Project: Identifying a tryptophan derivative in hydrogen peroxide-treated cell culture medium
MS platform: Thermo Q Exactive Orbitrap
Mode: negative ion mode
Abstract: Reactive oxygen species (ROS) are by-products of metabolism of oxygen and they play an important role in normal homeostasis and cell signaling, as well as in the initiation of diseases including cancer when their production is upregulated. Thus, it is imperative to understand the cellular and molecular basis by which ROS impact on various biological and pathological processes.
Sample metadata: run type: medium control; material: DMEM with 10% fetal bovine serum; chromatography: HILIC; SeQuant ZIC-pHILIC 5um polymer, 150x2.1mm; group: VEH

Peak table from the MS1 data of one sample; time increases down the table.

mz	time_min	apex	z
412.8320	14.58	2.6e4	-
196.9726	14.58	2.5e4	-
279.3430	14.58	2.3e4	-
354.8085	14.58	1.8e4	-
292.8950	14.60	1.6e5	-
180.9417	14.60	5.0e4	-
412.8442	14.60	4.5e4	-
156.9259	14.60	2.5e4	-
226.2682	14.60	1.9e4	-
93.0179	14.62	6.2e4	-
330.8509	14.62	2.8e4	-
259.8393	14.62	2.4e4	-
628.5179	14.62	2.1e4	-
218.9047	14.64	1.1e5	-
98.9655	14.64	6.7e4	-
434.8264	14.64	5.4e4	-
352.8330	14.64	2.4e4	-
122.9924	14.64	2.3e4	-
336.8590	14.66	1.5e5	-
91.0389	14.66	1.0e5	-
232.8741	14.66	7.8e4	-
456.8085	14.66	4.4e4	-
254.9036	14.66	2.8e4	-
294.8866	14.66	2.4e4	-
91.0052	14.66	2.2e4	-
218.9131	14.66	2.2e4	-
133.0317	14.69	8.9e4	-
174.0117	14.69	5.3e4	-
336.8466	14.69	4.7e4	-
94.9631	14.69	4.5e4	-
94.9967	14.69	4.0e4	-
352.8240	14.69	3.1e4	-
358.8413	14.69	2.2e4	-
132.0283	14.69	2.1e4	-
196.8845	14.69	2.0e4	-
173.0083	14.71	1.5e5	-
158.9337	14.71	1.0e5	-
238.8911	14.71	8.3e4	-
129.0182	14.71	6.1e4	-
238.8785	14.71	5.7e4	-
